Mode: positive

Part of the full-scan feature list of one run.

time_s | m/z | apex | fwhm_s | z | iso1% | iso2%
479 | 489.361 | 8.0e3 | 75 | 1 | 18 | -
479 | 536.406 | 1.6e4 | 2 | - | - | -
479 | 558.388 | 6.7e3 | 2 | - | - | -
479 | 340.354 | 5.6e3 | 5 | - | - | -
479 | 626.399 | 8.4e3 | 18 | - | - | -
480 | 125.986 | 3.0e4 | 2 | - | - | -
480 | 256.265 | 1.1e4 | 3 | - | - | -
480 | 280.096 | 8.4e3 | 15 | - | - | -
480 | 371.226 | 7.8e3 | 2 | 1 | 24 | -
480 | 366.377 | 7.6e3 | 2 | - | - | -
480 | 132.052 | 4.7e3 | 2 | - | - | -
481 | 520.608 | 2.1e4 | 3 | - | - | -
481 | 562.419 | 1.7e4 | 4 | 1 | 29 | -
481 | 387.197 | 1.1e4 | 3 | 1 | 22 | -
481 | 584.403 | 1.0e4 | 3 | 1 | 32 | -
481 | 315.267 | 7.3e3 | 3 | - | - | -
481 | 499.315 | 7.1e3 | 4 | - | - | -
481 | 742.529 | 5.9e3 | 12 | - | - | -
481 | 497.382 | 5.5e3 | 3 | - | - | -
481 | 348.361 | 5.1e3 | 4 | 1 | 31 | -
481 | 564.339 | 2.4e4 | 4 | 1 | 34 | -
481 | 445.229 | 6.6e3 | 2 | 1 | 28 | -
481 | 802.535 | 5.2e3 | 2 | - | - | -
481 | 444.331 | 1.9e4 | 90 | - | - | -
481 | 676.545 | 1.4e4 | 14 | 1 | 23 | -
481 | 747.595 | 4.8e3 | 5 | - | - | -
482 | 730.537 | 1.2e4 | 33 | - | - | -
482 | 199.188 | 9.4e3 | 54 | - | - | -
482 | 422.298 | 4.7e3 | 6 | - | - | -
482 | 538.423 | 3.6e4 | 3 | 1 | 25 | -
482 | 540.534 | 2.6e4 | 3 | 1 | 28 | -
482 | 560.404 | 2.1e4 | 7 | 1 | 31 | -
482 | 762.589 | 1.4e4 | 8 | - | - | -
483 | 488.358 | 3.2e4 | 73 | - | - | -
483 | 472.357 | 4.9e3 | 3 | - | - | -
483 | 194.153 | 1.8e4 | 119 | - | - | -
483 | 236.073 | 5.8e3 | 2 | - | - | -
484 | 400.304 | 4.6e3 | 60 | - | - | -
484 | 865.513 | 4.6e3 | 7 | - | - | -
484 | 564.437 | 3.1e4 | 4 | 1 | 29 | 10
484 | 706.585 | 5.7e3 | 39 | 1 | 19 | -
485 | 713.442 | 5.4e3 | 17 | 1 | 39 | -
485 | 104.106 | 1.0e4 | 6 | - | - | -
485 | 586.420 | 3.7e4 | 6 | 1 | 27 | -
485 | 395.221 | 3.2e4 | 3 | 1 | 22 | 38
485 | 867.539 | 1.1e4 | 29 | 1 | 43 | -
485 | 728.574 | 8.2e3 | 5 | 1 | 42 | -
486 | 796.513 | 7.6e3 | 17 | - | - | -
486 | 742.547 | 7.4e3 | 2 | - | - | -
486 | 393.219 | 5.3e3 | 3 | 1 | 25 | -
486 | 796.618 | 5.3e3 | 5 | - | - | -
486 | 762.600 | 1.0e4 | 11 | - | - | -
488 | 588.430 | 7.9e3 | 4 | 1 | 33 | -
488 | 798.538 | 1.4e4 | 10 | - | - | -
488 | 590.356 | 7.6e3 | 3 | 1 | 32 | -
488 | 405.261 | 3.6e4 | 66 | - | - | -
488 | 361.234 | 1.8e4 | 50 | - | - | -
488 | 610.419 | 1.8e4 | 3 | 1 | 29 | -
488 | 742.545 | 1.6e4 | 3 | 1 | 36 | -
488 | 848.538 | 1.4e4 | 6 | 1 | 33 | -
488 | 876.566 | 1.1e4 | 6 | 1 | 39 | -
488 | 378.207 | 7.6e3 | 4 | 1 | 24 | -
488 | 327.226 | 6.6e3 | 4 | - | - | -
488 | 337.103 | 5.7e3 | 34 | - | - | -
488 | 339.286 | 5.3e3 | 5 | - | - | -
489 | 725.830 | 3.7e4 | 3 | 1 | 11 | -
489 | 413.266 | 2.3e4 | 12 | 1 | 25 | -
489 | 380.208 | 2.1e4 | 5 | 1 | 21 | 33
489 | 854.561 | 2.0e4 | 4 | 1 | 40 | -
489 | 802.533 | 2.0e4 | 3 | - | - | -
489 | 780.831 | 1.9e4 | 3 | - | - | -
489 | 666.480 | 1.7e4 | 4 | 1 | 40 | -
489 | 835.660 | 1.6e4 | 4 | - | - | -
489 | 790.558 | 1.6e4 | 3 | 1 | 36 | -
489 | 681.570 | 1.6e4 | 3 | 1 | 44 | 8
489 | 741.532 | 1.6e4 | 7 | - | - | -
489 | 740.550 | 1.6e4 | 3 | - | - | -
489 | 816.582 | 1.5e4 | 3 | 1 | 35 | -
489 | 339.182 | 1.4e4 | 5 | 1 | 19 | 36
489 | 701.557 | 1.2e4 | 14 | 1 | 46 | -
489 | 836.617 | 1.2e4 | 4 | 1 | 31 | 19
489 | 792.581 | 1.1e4 | 3 | - | - | -
489 | 630.444 | 1.1e4 | 3 | - | - | -
489 | 808.867 | 9.6e3 | 3 | - | - | -
489 | 247.241 | 7.5e3 | 4 | 1 | 24 | -
489 | 700.486 | 7.0e3 | 3 | - | - | -
489 | 495.245 | 6.8e3 | 3 | 1 | 25 | -
489 | 783.068 | 6.8e3 | 3 | - | - | -
489 | 283.265 | 6.4e3 | 3 | - | - | -
489 | 602.449 | 6.1e3 | 3 | - | - | -
489 | 729.518 | 6.0e3 | 3 | - | - | -
489 | 878.583 | 6.0e3 | 6 | 1 | 39 | 35
489 | 721.470 | 5.9e3 | 3 | - | - | -
489 | 820.518 | 5.4e3 | 8 | 1 | 37 | -
489 | 872.538 | 4.8e3 | 3 | 1 | 38 | 76
489 | 305.156 | 4.7e3 | 11 | - | - | -
489 | 473.265 | 4.7e3 | 7 | - | - | -
489 | 818.594 | 4.6e3 | 4 | - | - | -
489 | 483.249 | 4.4e3 | 4 | - | - | -
489 | 797.512 | 4.3e3 | 21 | - | - | -
489 | 581.366 | 3.4e4 | 12 | 1 | 28 | -
489 | 850.550 | 2.9e4 | 6 | 1 | 36 | 18
489 | 794.581 | 2.2e4 | 4 | 1 | 30 | -
489 | 681.576 | 1.7e4 | 3 | 1 | 43 | 8
489 | 301.075 | 1.2e4 | 11 | - | - | -
489 | 793.555 | 1.1e4 | 3 | - | - | -
489 | 796.592 | 9.7e3 | 3 | - | - | -
489 | 567.369 | 8.7e3 | 3 | - | - | -
489 | 764.542 | 8.1e3 | 3 | 1 | 36 | -
489 | 856.573 | 7.9e3 | 4 | 1 | 34 | -
489 | 359.241 | 7.8e3 | 32 | - | - | -
489 | 814.567 | 6.7e3 | 3 | - | - | -
489 | 822.525 | 6.2e3 | 7 | 1 | 33 | -
489 | 824.550 | 5.9e3 | 8 | - | - | -
489 | 713.436 | 5.4e3 | 3 | - | - | -
489 | 803.516 | 5.3e3 | 4 | - | - | -
489 | 625.391 | 2.2e4 | 15 | - | - | -
489 | 651.565 | 1.1e4 | 3 | 1 | 37 | -
489 | 846.525 | 6.6e3 | 5 | 1 | 35 | -
489 | 362.237 | 4.5e3 | 14 | - | - | -
489 | 349.183 | 4.5e3 | 36 | - | - | -
490 | 450.290 | 9.7e3 | 66 | - | - | -
490 | 403.255 | 4.9e3 | 3 | - | - | -
490 | 770.497 | 4.3e3 | 5 | - | - | -
491 | 612.434 | 1.4e4 | 4 | 1 | 31 | 14
491 | 494.316 | 9.9e3 | 10 | - | - | -
491 | 719.627 | 5.2e3 | 4 | 1 | 51 | -
491 | 136.021 | 6.3e3 | 147 | - | - | -
492 | 590.452 | 1.4e4 | 4 | 1 | 30 | -
492 | 354.284 | 8.2e3 | 61 | - | - | -
492 | 591.451 | 4.5e3 | 5 | - | - | -
492 | 185.115 | 7.8e3 | 72 | - | - | -
493 | 310.309 | 3.7e4 | 3 | 1 | 20 | 4
493 | 229.140 | 8.6e3 | 38 | - | - | -
493 | 383.203 | 1.3e4 | 22 | - | - | -
493 | 762.586 | 9.3e3 | 8 | - | - | -
493 | 351.287 | 6.1e3 | 3 | 1 | 27 | -
494 | 451.316 | 2.3e4 | 3 | 1 | 22 | -
494 | 833.578 | 6.7e3 | 9 | - | - | -
494 | 452.317 | 5.1e3 | 3 | - | - | -
494 | 494.564 | 9.2e3 | 4 | 1 | 35 | -
495 | 229.142 | 9.3e3 | 1 | - | - | -
495 | 357.137 | 7.9e3 | 75 | - | - | -
495 | 359.240 | 8.0e3 | 40 | 1 | 21 | -
495 | 341.304 | 4.4e3 | 4 | - | - | -
496 | 247.167 | 4.8e3 | 5 | - | - | -
497 | 336.325 | 6.3e3 | 3 | - | - | -
497 | 610.576 | 4.3e3 | 4 | 1 | 42 | -
498 | 568.430 | 6.4e3 | 3 | 1 | 40 | -
498 | 516.385 | 4.8e3 | 15 | - | - | -
498 | 236.073 | 7.0e3 | 3 | - | - | -
499 | 762.600 | 7.3e3 | 4 | - | - | -
500 | 229.139 | 1.0e4 | 5 | - | - | -
500 | 472.361 | 6.1e3 | 23 | - | - | -
501 | 166.101 | 6.9e3 | 3 | - | - | -
502 | 341.303 | 1.1e4 | 3 | 1 | 23 | -
502 | 312.090 | 5.9e3 | 4 | 1 | 21 | 26
502 | 534.390 | 5.3e3 | 8 | 1 | 22 | -
502 | 746.593 | 5.0e3 | 8 | - | - | -
502 | 236.070 | 6.9e3 | 4 | - | - | -
503 | 633.145 | 1.3e4 | 3 | 1 | 53 | 41
503 | 371.101 | 8.0e3 | 2 | - | - | -
503 | 355.069 | 6.7e3 | 3 | 1 | 35 | -
504 | 261.130 | 9.4e3 | 61 | - | - | -
504 | 685.434 | 9.8e3 | 14 | - | - | -
505 | 220.026 | 5.6e3 | 7 | - | - | -
505 | 305.154 | 4.6e3 | 10 | - | - | -
505 | 299.140 | 5.0e3 | 3 | - | - | -
506 | 785.582 | 4.8e3 | 28 | - | - | -
506 | 299.137 | 4.5e3 | 3 | - | - | -
506 | 522.597 | 1.1e4 | 4 | 1 | 36 | -
506 | 406.264 | 7.3e3 | 21 | - | - | -
506 | 686.434 | 4.6e3 | 14 | - | - | -
507 | 781.545 | 1.1e4 | 3 | - | - | -
507 | 663.451 | 1.9e4 | 13 | - | - | -
507 | 708.504 | 1.7e4 | 16 | 1 | 44 | -
507 | 776.586 | 5.4e3 | 3 | - | - | -
508 | 737.514 | 5.8e3 | 3 | 1 | 40 | -
508 | 236.073 | 6.7e3 | 3 | - | - | -
508 | 733.558 | 6.4e3 | 5 | - | - | -
508 | 220.023 | 5.4e3 | 28 | - | - | -
508 | 247.167 | 5.5e3 | 31 | - | - | -
509 | 688.533 | 1.9e4 | 4 | 1 | 37 | 10
509 | 567.376 | 7.3e3 | 3 | 1 | 31 | 14
509 | 229.139 | 1.1e4 | 8 | - | - | -
509 | 693.488 | 8.8e3 | 4 | 1 | 38 | 11
509 | 689.531 | 6.0e3 | 3 | 1 | 31 | -
510 | 644.508 | 2.1e4 | 4 | 1 | 37 | 9
510 | 649.464 | 1.6e4 | 4 | 1 | 36 | 10
510 | 118.122 | 8.7e3 | 13 | - | - | -
510 | 209.202 | 2.4e4 | 2 | - | - | -
510 | 284.297 | 2.3e4 | 2 | - | - | -
510 | 332.331 | 1.6e4 | 2 | - | - | -
510 | 312.329 | 1.3e4 | 2 | - | - | -
510 | 241.884 | 1.0e4 | 3 | - | - | -
510 | 393.211 | 9.8e3 | 3 | - | - | -
510 | 316.929 | 7.7e3 | 2 | - | - | -
510 | 167.993 | 6.1e3 | 2 | - | - | -
510 | 132.055 | 5.7e3 | 1 | - | - | -
510 | 366.369 | 5.0e3 | 3 | - | - | -
